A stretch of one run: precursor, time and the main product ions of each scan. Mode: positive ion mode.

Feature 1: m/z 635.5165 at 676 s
mz_values <- c(101.0658, 181.0807, 193.0820, 195.1001, 283.2621, 311.2946, 312.2961, 361.3190, 597.5143, 615.5216, 616.5342, 633.1468, 633.4451, 633.5421, 633.6027, 635.5183)
intensity_values <- c(14, 17, 27, 17, 110, 95, 32, 17, 14, 15, 20, 27, 57, 23, 31, 999)

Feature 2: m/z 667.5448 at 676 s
mz_values <- c(80.9499, 181.0806, 195.0966, 283.2634, 286.2680, 311.2932, 312.3017, 413.3294, 496.2662, 577.5187, 664.4510, 664.6213, 664.6579, 665.4237, 665.5244, 665.6252, 667.5442)
intensity_values <- c(7, 9, 10, 11, 7, 33, 8, 8, 9, 17, 25, 11, 10, 9, 22, 8, 999)

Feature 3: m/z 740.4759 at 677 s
mz_values <- c(283.2610, 311.2929, 615.4907, 737.5842, 738.5886, 740.4767)
intensity_values <- c(43, 39, 32, 999, 557, 247)

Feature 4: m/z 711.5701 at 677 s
mz_values <- c(237.1112, 283.2610, 284.2608, 311.2938, 641.5040, 642.5090, 650.5608, 651.5713, 709.3791, 711.5699)
intensity_values <- c(8, 42, 7, 32, 36, 13, 31, 8, 5, 999)

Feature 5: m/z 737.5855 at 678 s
mz_values <- c(283.2625, 284.2700, 309.2787, 311.2939, 312.3001, 615.4958, 616.4919, 670.6104, 737.5846)
intensity_values <- c(11, 5, 7, 14, 5, 15, 8, 6, 999)

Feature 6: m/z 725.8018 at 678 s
mz_values <- c(181.0810, 283.2620, 284.2689, 309.1781, 311.2926, 312.2979, 333.2057, 589.4656, 615.5069, 641.5036, 642.5024, 670.6051, 685.4302, 686.4348, 687.4457, 711.7955, 722.5279, 725.7999)
intensity_values <- c(24, 140, 22, 24, 133, 53, 27, 24, 31, 33, 24, 49, 411, 190, 38, 21, 24, 999)

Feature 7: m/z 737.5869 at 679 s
mz_values <- c(283.2615, 310.2781, 670.6146, 734.4781, 734.8125, 735.3734, 735.4600, 735.5350, 737.5867)
intensity_values <- c(11, 5, 6, 16, 7, 7, 6, 6, 999)

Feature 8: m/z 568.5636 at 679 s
mz_values <- c(264.2686, 270.2804, 282.2782, 283.2807, 284.2917, 300.2895, 301.2927, 310.3112, 311.3102, 312.3246, 313.3291, 328.3197, 329.3232, 550.5569, 565.4821, 566.4822, 566.6201, 568.5639)
intensity_values <- c(231, 160, 789, 349, 198, 999, 215, 398, 124, 330, 72, 388, 150, 87, 663, 484, 106, 484)

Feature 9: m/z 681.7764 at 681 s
mz_values <- c(109.1008, 283.2628, 284.2645, 311.2929, 312.2994, 333.1914, 355.0669, 377.2172, 421.2329, 495.2633, 615.4896, 618.5278, 620.5621, 621.5551, 679.4171, 679.4978, 679.5757, 681.7751)
intensity_values <- c(18, 126, 30, 125, 46, 16, 17, 16, 21, 17, 20, 15, 22, 17, 16, 15, 16, 999)

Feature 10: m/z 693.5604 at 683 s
mz_values <- c(309.2773, 693.5604)
intensity_values <- c(8, 999)

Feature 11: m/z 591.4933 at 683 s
mz_values <- c(236.2361, 252.2676, 264.2668, 265.2721, 282.2786, 292.2957, 310.3077, 328.3177, 588.5305, 589.4297, 589.5318, 591.4942)
intensity_values <- c(26, 40, 284, 42, 88, 25, 78, 27, 826, 37, 366, 999)

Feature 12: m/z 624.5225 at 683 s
mz_values <- c(224.2364, 236.2360, 237.2397, 250.2510, 252.2680, 254.2485, 264.2685, 265.2706, 282.2784, 283.2807, 540.0038, 604.6019, 622.0260, 624.5236)
intensity_values <- c(35, 311, 54, 32, 101, 50, 999, 195, 181, 32, 43, 69, 349, 132)

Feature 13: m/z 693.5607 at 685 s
mz_values <- c(309.2747, 310.2831, 691.4385, 691.5536, 693.5604)
intensity_values <- c(6, 6, 7, 6, 999)

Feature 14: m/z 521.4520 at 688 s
mz_values <- c(179.0642, 181.0813, 235.1265, 237.1045, 264.2677, 518.3676, 519.2664, 519.3552, 519.4502, 521.4523)
intensity_values <- c(51, 67, 79, 56, 64, 58, 120, 53, 54, 999)

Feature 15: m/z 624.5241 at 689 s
mz_values <- c(264.2682, 309.2769, 477.9872, 540.0051, 558.0091, 559.5132, 567.4725, 568.4714, 621.4217, 622.0251, 624.5228)
intensity_values <- c(33, 23, 16, 56, 17, 18, 49, 16, 25, 315, 999)

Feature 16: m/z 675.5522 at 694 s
mz_values <- c(223.0937, 269.2491, 280.2634, 283.2615, 297.2787, 298.2792, 367.2828, 620.4335, 672.5962, 673.5101, 673.5900, 675.5515)
intensity_values <- c(11, 42, 7, 15, 39, 9, 15, 6, 6, 10, 9, 999)

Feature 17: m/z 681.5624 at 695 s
mz_values <- c(269.2443, 298.2819, 311.2889, 551.3302, 620.4309, 678.5507, 679.3148, 679.4716, 681.5629)
intensity_values <- c(6, 7, 8, 6, 6, 17, 6, 5, 999)

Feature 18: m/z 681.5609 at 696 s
mz_values <- c(123.0417, 283.2640, 300.2879, 678.4764, 679.3106, 679.4809, 681.5641)
intensity_values <- c(30, 26, 57, 25, 24, 32, 999)

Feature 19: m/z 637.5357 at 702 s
mz_values <- c(236.2361, 282.2755, 283.2595, 311.2892, 312.3004, 351.2140, 634.4649, 634.5356, 635.3481, 635.3724, 635.5265, 635.5801, 637.5358)
intensity_values <- c(11, 12, 14, 18, 10, 7, 10, 24, 9, 9, 18, 14, 999)

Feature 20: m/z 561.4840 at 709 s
mz_values <- c(250.2528, 264.2670, 267.2708, 278.2784, 310.3146, 559.2976, 559.4174, 559.5156, 561.4858)
intensity_values <- c(37, 75, 30, 20, 29, 20, 39, 628, 999)

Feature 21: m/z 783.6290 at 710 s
mz_values <- c(283.2669, 284.2719, 312.3021, 617.5079, 779.8553, 779.9143, 780.1690, 781.1912, 781.6138, 783.6293)
intensity_values <- c(7, 10, 6, 14, 10, 7, 7, 8, 16, 999)

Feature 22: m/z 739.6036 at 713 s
mz_values <- c(669.5411, 739.6052)
intensity_values <- c(10, 999)

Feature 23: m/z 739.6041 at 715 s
mz_values <- c(311.2954, 735.8177, 739.6043)
intensity_values <- c(6, 8, 999)

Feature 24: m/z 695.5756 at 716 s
mz_values <- c(311.2941, 605.5559, 692.4617, 693.4153, 693.4603, 693.5695, 695.5771)
intensity_values <- c(125, 50, 39, 61, 57, 186, 999)

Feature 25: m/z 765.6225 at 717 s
mz_values <- c(101.0694, 309.2802, 311.2920, 369.1886, 421.2185, 643.5286, 644.5314, 720.8108, 763.3032, 763.4847, 765.6197)
intensity_values <- c(12, 13, 22, 12, 10, 39, 17, 11, 10, 13, 999)

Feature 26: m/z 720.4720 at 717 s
mz_values <- c(311.2936, 312.3000, 421.2362, 717.4569, 717.5829, 718.4689, 718.5690, 720.4717)
intensity_values <- c(180, 61, 44, 53, 41, 62, 48, 999)

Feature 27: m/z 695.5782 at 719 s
mz_values <- c(164.0076, 311.2945, 631.5308, 691.8102, 692.1342, 692.4612, 693.4813, 693.5662, 695.5781)
intensity_values <- c(6, 26, 5, 6, 6, 8, 11, 27, 999)

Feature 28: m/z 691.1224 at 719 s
mz_values <- c(135.1162, 216.9240, 226.9501, 283.2646, 284.2679, 311.2941, 312.2962, 605.5476, 620.4374, 621.4425, 687.6204, 688.4683, 689.4668, 689.5463, 691.1225)
intensity_values <- c(99, 60, 56, 641, 220, 722, 76, 56, 82, 89, 60, 134, 110, 75, 999)

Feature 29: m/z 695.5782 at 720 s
mz_values <- c(695.5795)
intensity_values <- c(999)

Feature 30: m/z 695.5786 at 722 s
mz_values <- c(311.2935, 695.5793)
intensity_values <- c(6, 999)

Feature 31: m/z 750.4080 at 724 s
mz_values <- c(709.3792, 710.3832, 711.3799, 712.3810, 713.3849)
intensity_values <- c(999, 510, 548, 212, 30)

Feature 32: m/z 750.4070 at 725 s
mz_values <- c(709.3804, 710.3841, 711.3807, 712.3824, 713.3860)
intensity_values <- c(999, 496, 526, 193, 32)

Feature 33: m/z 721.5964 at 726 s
mz_values <- c(164.0099, 167.9776, 184.0765, 282.2823, 283.2834, 351.2204, 357.2041, 358.2029, 685.4318, 718.4811, 719.4671, 719.5463, 721.5948)
intensity_values <- c(8, 9, 23, 9, 9, 12, 18, 7, 19, 31, 13, 25, 999)

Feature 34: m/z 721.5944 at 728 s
mz_values <- c(164.0096, 167.9816, 184.0734, 216.9255, 282.2792, 357.2043, 361.2757, 364.2634, 624.5074, 679.4583, 680.4725, 685.4277, 718.4750, 718.5810, 719.4771, 719.5555, 721.5963)
intensity_values <- c(38, 28, 193, 16, 36, 52, 25, 30, 17, 19, 16, 37, 183, 16, 105, 33, 999)

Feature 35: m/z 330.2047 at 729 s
mz_values <- c(83.0609, 107.0615, 124.0873, 125.0694, 125.0888, 148.0882, 149.0711, 165.1135, 166.0985, 189.1134, 190.0976, 206.1427, 207.1250, 230.1391, 231.1334)
intensity_values <- c(51, 71, 752, 32, 30, 466, 50, 999, 144, 35, 64, 37, 337, 196, 36)

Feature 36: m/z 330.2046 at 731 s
mz_values <- c(83.0617, 91.0558, 107.0619, 124.0877, 125.0914, 148.0876, 150.0670, 165.1139, 166.1177, 190.0981, 207.1242, 208.1281, 218.8717, 219.8771, 230.1385, 240.2684, 258.8637, 312.3275)
intensity_values <- c(67, 107, 100, 749, 63, 470, 42, 999, 122, 63, 436, 42, 69, 51, 208, 66, 49, 43)

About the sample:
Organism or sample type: Homo sapiens
Instrument: maXis
Material: saliva
Time: time point 2
Extract: methanol
Treatment: after tooth brushing
Data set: SEED - Saliva Metabolomics
Tags: SEED, Saliva
